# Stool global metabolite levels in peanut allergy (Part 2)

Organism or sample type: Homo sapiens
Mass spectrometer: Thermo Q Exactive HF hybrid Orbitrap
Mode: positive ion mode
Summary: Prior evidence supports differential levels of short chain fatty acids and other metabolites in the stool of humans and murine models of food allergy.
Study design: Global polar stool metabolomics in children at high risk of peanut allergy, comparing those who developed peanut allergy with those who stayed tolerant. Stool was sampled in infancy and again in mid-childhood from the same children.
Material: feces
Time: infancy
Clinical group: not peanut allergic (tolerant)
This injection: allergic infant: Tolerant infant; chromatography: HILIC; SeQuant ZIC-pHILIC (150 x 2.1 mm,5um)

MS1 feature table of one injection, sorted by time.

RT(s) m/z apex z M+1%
173 652.3963 2.5e5 1 33
173 312.2543 2.2e5 - -
173 318.2997 1.6e5 - -
173 353.2703 1.4e5 - -
175 393.2864 7.2e5 1 12
175 276.2172 6.0e5 - -
175 277.2166 4.0e5 - -
175 328.2490 3.9e5 - -
175 532.3318 3.1e5 - -
175 366.2091 2.9e5 - -
175 293.2111 2.6e5 - -
175 281.2471 2.3e5 - -
175 307.2159 2.2e5 - -
175 318.3016 1.7e5 - -
175 129.0550 1.6e5 - -
175 288.2532 1.6e5 - -
175 147.0656 1.2e5 - -
175 326.2129 1.2e5 - -
177 581.7016 3.8e5 3 85
177 307.2177 2.4e5 - -
177 286.2384 1.8e5 - -
177 281.2485 1.6e5 - -
177 316.1368 1.6e5 - -
177 327.0088 1.5e5 - -
177 353.2677 1.4e5 - -
177 394.2878 1.3e5 - -
178 552.6894 3.9e5 3 65
178 523.6733 3.7e5 - -
178 190.0502 3.5e5 - -
178 863.5369 3.3e5 2 76
178 311.2211 2.3e5 - -
178 885.5502 2.2e5 2 106
178 316.2554 2.0e5 - -
178 597.0469 1.7e5 - -
178 260.1935 1.4e5 - -
178 105.0703 1.2e5 - -
180 331.2177 4.5e5 - -
180 841.5228 4.3e5 2 85
180 334.2956 4.0e5 - -
180 165.0914 3.8e5 - -
180 347.2207 2.5e5 - -
180 347.2229 2.4e5 - -
180 611.0532 2.4e5 - -
180 338.2320 2.1e5 - -
180 548.3260 1.9e5 - -
180 907.5603 1.7e5 2 78
180 535.4022 1.4e5 - -
180 420.6064 1.3e5 - -
180 446.2230 1.2e5 - -
182 775.4852 8.4e5 2 75
182 280.1908 6.2e5 - -
182 819.5110 6.1e5 2 65
182 534.3453 5.4e5 1 25
182 494.3170 5.3e5 - -
182 567.0307 5.2e5 1 28
182 243.1831 4.9e5 2 24
182 331.2161 3.8e5 - -
182 317.2691 3.7e5 - -
182 321.2065 2.9e5 - -
182 210.1353 2.8e5 - -
182 596.3818 2.4e5 3 113
182 567.6967 2.2e5 3 66
182 433.3334 1.9e5 - -
182 258.2069 1.8e5 - -
182 246.1493 1.6e5 - -
182 498.3774 1.6e5 - -
182 356.2536 1.3e5 - -
184 552.3509 7.9e5 3 75
184 797.4974 6.3e5 2 100
184 116.0533 5.9e5 - -
184 206.0670 5.1e5 - -
184 464.9680 4.6e5 3 54
184 313.2377 4.6e5 - -
184 316.2121 3.6e5 - -
184 194.1402 2.2e5 - -
184 433.3296 1.8e5 - -
184 446.2197 1.6e5 - -
184 215.1578 1.5e5 - -
184 498.3820 1.4e5 - -
184 353.2318 1.3e5 - -
186 319.1911 8.5e5 1 25
186 550.3401 3.5e5 1 37
186 258.1491 2.7e5 - -
186 507.3690 2.4e5 - -
186 672.4073 2.3e5 2 85
186 470.3466 2.1e5 - -
186 688.9359 1.9e5 - -
186 406.2967 1.8e5 - -
186 218.0672 1.8e5 - -
186 644.9094 1.7e5 - -
186 494.6512 1.6e5 - -
186 509.3867 1.4e5 - -
186 295.1814 1.4e5 - -
186 453.3222 1.2e5 - -
186 960.5931 1.2e5 - -
186 500.3032 1.2e5 - -
188 511.8270 6.3e5 2 59
188 644.4098 5.7e5 - -
188 203.1214 5.6e5 - -
188 688.4346 5.0e5 - -
188 243.1275 4.8e5 - -
188 256.1694 4.5e5 - -
188 467.8015 4.2e5 2 37
188 567.0259 4.1e5 1 36
188 257.2223 3.8e5 - -
188 550.3450 3.7e5 1 34
188 578.3681 3.6e5 2 35
188 303.1806 3.2e5 - -
188 556.3541 3.0e5 2 41
188 202.1230 3.0e5 - -
188 337.2014 2.9e5 - -
188 277.1913 2.8e5 - -
188 650.3948 2.5e5 2 103
188 666.9290 2.4e5 - -
188 420.2714 2.2e5 - -
188 571.6895 2.1e5 - -
188 496.3665 2.0e5 - -
188 538.6810 1.8e5 - -
188 468.3337 1.8e5 - -
188 509.3817 1.7e5 - -
188 393.2892 1.7e5 - -
188 505.3516 1.6e5 - -
188 228.1958 1.6e5 - -
188 527.3943 1.6e5 - -
188 540.3927 1.6e5 - -
188 455.3366 1.5e5 - -
188 498.3097 1.3e5 - -
188 611.7242 1.3e5 - -
188 373.2723 1.2e5 - -
188 557.0096 1.2e5 3 79
190 445.2896 5.8e5 2 68
190 571.3196 5.2e5 1 33
190 489.8136 4.2e5 - -
190 450.2910 3.9e5 3 47
190 340.2477 3.7e5 - -
190 582.0416 3.6e5 - -
190 828.5146 3.3e5 1 40
190 517.3318 2.9e5 - -
190 319.1645 2.8e5 - -
190 216.1596 2.4e5 - -
190 542.4029 2.3e5 - -
190 348.1926 2.1e5 - -
190 872.5423 2.0e5 - -
190 481.3504 1.9e5 - -
190 716.4387 1.9e5 - -
190 738.9509 1.8e5 - -
190 88.0222 1.8e5 - -
190 584.8578 1.8e5 - -
190 472.3617 1.7e5 - -
190 540.3297 1.6e5 - -
190 542.3378 1.6e5 - -
190 916.5681 1.6e5 - -
190 496.3616 1.5e5 - -
190 626.0656 1.2e5 - -
192 194.1177 8.4e5 - -
192 552.3544 6.4e5 - -
192 589.3022 5.7e5 1 30
192 420.2275 5.4e5 - -
192 479.6462 5.0e5 - -
192 178.0357 4.3e5 - -
192 243.2067 4.3e5 - -
192 348.7226 4.1e5 2 39
192 600.3799 4.1e5 - -
192 553.0184 3.5e5 - -
192 445.7882 3.5e5 - -
192 295.1538 3.2e5 - -
192 562.3464 3.1e5 - -
192 628.3807 2.9e5 - -
192 149.0963 2.8e5 - -
192 322.2120 2.8e5 - -
192 377.2327 2.4e5 - -
192 608.6585 2.2e5 - -
192 518.3182 2.1e5 - -
192 606.3676 2.0e5 - -
192 596.7171 2.0e5 - -
192 694.4192 2.0e5 - -
192 512.3587 1.9e5 - -
192 527.6604 1.9e5 3 53
192 465.2855 1.9e5 - -
192 466.3517 1.7e5 - -
192 443.2729 1.6e5 - -
192 435.9506 1.2e5 - -
194 473.2648 7.0e5 1 33
194 263.1755 6.1e5 - -
194 392.2876 5.8e5 - -
194 479.6418 5.7e5 - -
194 229.1910 5.3e5 - -
194 277.1428 4.9e5 - -
194 564.1184 4.0e5 - -
194 503.3045 3.9e5 - -
194 435.6161 3.7e5 - -
194 514.3728 3.5e5 1 19
194 222.1122 3.3e5 - -
194 516.3898 2.8e5 - -
194 421.2583 2.7e5 - -
194 562.3428 2.7e5 - -
194 942.4524 2.6e5 - -
194 257.1859 2.6e5 - -
194 507.3708 2.6e5 - -
194 326.7090 2.4e5 - -
194 474.2667 2.4e5 - -
194 444.3333 2.2e5 - -
194 692.4063 2.2e5 - -
194 525.3782 2.2e5 - -
194 107.8791 1.8e5 - -
196 376.2117 8.0e5 - -
196 537.3348 6.2e5 - -
196 547.3313 4.7e5 - -
196 344.2537 3.3e5 - -
196 399.2453 3.0e5 - -
196 421.2605 3.0e5 - -
196 289.2116 2.7e5 - -
196 490.3193 2.4e5 - -
196 481.3531 2.4e5 - -
198 459.2779 7.8e5 - -
198 440.2814 6.1e5 1 16
198 520.1211 5.8e5 - -
198 520.5483 5.8e5 - -
198 175.0901 4.8e5 - -
198 800.6023 4.6e5 - -
198 262.1648 3.7e5 - -
198 564.6026 3.4e5 - -
198 435.6186 3.4e5 - -
198 499.3623 3.2e5 - -
198 444.3309 3.1e5 - -
198 427.3050 3.0e5 - -
198 409.2951 2.7e5 - -
198 516.3865 2.3e5 - -
200 459.2824 6.4e5 - -
200 613.3364 4.9e5 - -
200 613.3435 4.4e5 - -
200 611.3905 4.3e5 - -
200 485.2681 4.2e5 - -
200 273.1809 3.9e5 - -
200 302.1961 3.8e5 - -
200 401.7641 3.2e5 - -
200 497.3453 3.0e5 - -
200 86.3650 2.5e5 - -
200 503.3096 2.3e5 - -
202 432.4412 7.7e5 - -
202 303.1701 7.0e5 - -
202 279.1702 6.5e5 - -
202 468.3669 6.1e5 1 37
202 432.1149 5.7e5 - -
202 514.3763 4.8e5 - -
202 552.6888 4.3e5 - -
202 560.3260 3.8e5 - -
202 116.0709 2.9e5 - -
202 184.4780 2.6e5 - -
202 339.2695 2.6e5 - -
202 434.4252 2.6e5 - -
202 86.3634 2.6e5 - -
202 473.8441 2.5e5 - -
202 96.2237 2.4e5 - -
202 430.1506 2.0e5 - -
202 121.7843 1.6e5 - -
202 397.2119 1.5e5 - -
204 457.2339 6.7e5 - -
204 360.1838 6.1e5 - -
204 476.4907 6.1e5 - -
204 421.2819 6.0e5 1 22
204 508.6622 5.8e5 - -
204 245.1382 4.6e5 - -
204 468.3705 4.3e5 - -
204 520.1145 3.9e5 - -
204 479.3363 2.9e5 - -
204 472.2753 2.8e5 - -
204 516.2997 2.6e5 - -
206 179.0639 8.4e5 - -
206 457.2382 7.5e5 - -
206 314.2075 6.4e5 - -
206 415.2231 6.0e5 - -
206 267.1704 5.6e5 - -
206 330.2380 4.2e5 - -
206 637.4780 3.8e5 - -
206 212.1279 3.6e5 - -
206 211.1441 3.6e5 - -
206 497.3490 3.4e5 - -
206 202.1438 3.1e5 - -
206 342.1847 2.9e5 - -
206 607.3687 2.3e5 - -
206 263.1639 2.0e5 - -
206 469.3181 1.7e5 - -
206 234.1332 1.4e5 - -
206 312.1437 1.3e5 - -
208 522.3167 8.5e5 1 35
208 285.1801 6.9e5 - -
208 418.1883 6.2e5 - -
208 622.3629 4.8e5 1 44
208 265.1543 4.7e5 - -
208 159.1130 4.4e5 - -
208 464.6342 4.4e5 - -
208 324.2278 4.3e5 - -
208 388.3916 4.2e5 - -
208 882.5746 4.1e5 1 44
208 398.1703 3.7e5 - -
208 316.2225 3.0e5 - -
208 407.2660 2.7e5 - -
208 470.3855 2.5e5 - -
208 310.2011 2.2e5 - -
208 343.1641 1.4e5 - -
210 489.2579 5.8e5 - -
210 283.1745 5.3e5 - -
210 197.1287 5.1e5 - -
210 156.1388 4.5e5 - -
210 407.2669 2.8e5 - -
210 425.2878 2.7e5 - -
210 209.1286 2.7e5 - -
210 484.3618 2.4e5 - -
210 439.2916 2.4e5 - -
210 486.3431 2.3e5 - -
210 666.3914 2.1e5 - -
210 259.1649 1.9e5 - -
210 523.3617 1.8e5 - -
210 456.3321 1.8e5 - -
210 221.1538 1.7e5 - -
212 425.3079 7.4e5 - -
212 373.1853 7.3e5 1 24
212 160.1335 6.0e5 - -
212 282.1815 4.6e5 - -
212 382.2341 3.8e5 - -
212 316.2241 3.8e5 - -
212 443.2993 3.6e5 - -
212 329.2318 3.6e5 - -
212 305.2319 3.5e5 - -
212 311.2219 2.5e5 - -
212 416.2996 2.4e5 - -
212 239.1645 2.4e5 - -
212 402.2024 1.9e5 - -
212 253.1545 1.7e5 - -
212 318.1816 1.6e5 - -
212 495.3310 1.6e5 - -
214 358.2234 7.0e5 - -
214 310.2131 6.8e5 - -
214 336.1918 5.7e5 - -
214 337.1757 5.3e5 - -
214 468.2494 5.3e5 - -
214 368.2194 5.2e5 - -
214 454.2525 5.0e5 - -
214 641.3179 4.7e5 - -
214 400.2430 4.5e5 - -
214 898.5691 4.4e5 - -
214 454.2575 4.3e5 - -
214 432.2138 4.3e5 - -
214 801.5885 4.1e5 - -
214 362.2524 3.9e5 - -
214 332.2164 3.9e5 - -
214 802.5923 3.7e5 - -
214 365.2066 3.6e5 - -
214 321.1810 3.4e5 - -
214 463.2547 3.3e5 - -
214 413.2174 3.2e5 - -
214 336.1466 3.0e5 - -
214 460.3272 2.9e5 - -
214 309.2059 2.9e5 - -
214 570.2752 2.8e5 - -
214 349.1828 2.8e5 - -
214 399.2742 2.7e5 - -
214 458.3106 2.7e5 - -
214 638.4633 2.6e5 - -
214 451.3055 2.5e5 - -
214 255.1585 2.5e5 - -
214 734.4831 2.4e5 - -
214 339.1917 2.4e5 - -
214 338.2333 2.4e5 - -
214 339.2272 2.1e5 - -
214 222.1127 2.0e5 - -
214 304.1740 2.0e5 - -
214 605.2959 1.9e5 - -
214 500.3570 1.8e5 - -
214 353.2476 1.7e5 - -
214 213.1487 1.7e5 - -
214 405.2637 1.6e5 - -
214 303.1355 1.4e5 - -
214 390.2841 1.4e5 - -
215 817.5832 7.9e5 - -
215 391.2858 7.6e5 - -
215 607.3113 7.5e5 - -
215 366.2013 6.8e5 1 21
215 358.2211 6.4e5 - -
215 393.2093 6.1e5 - -
215 834.6096 6.1e5 1 49
215 368.2169 5.9e5 - -
215 504.2914 5.8e5 - -
215 332.2188 5.7e5 - -
215 523.2465 5.3e5 - -
215 277.2001 4.6e5 - -
215 440.3030 4.1e5 - -
215 610.3296 3.6e5 - -
215 405.1986 3.5e5 - -
215 408.2818 3.4e5 - -
215 300.1814 3.2e5 - -
215 193.1227 3.2e5 - -
215 362.2544 3.1e5 - -
215 241.1792 2.4e5 - -
215 470.2423 2.2e5 - -
215 223.1694 2.1e5 - -
215 625.3234 2.1e5 - -
215 324.1931 2.1e5 - -
215 242.1753 1.9e5 - -
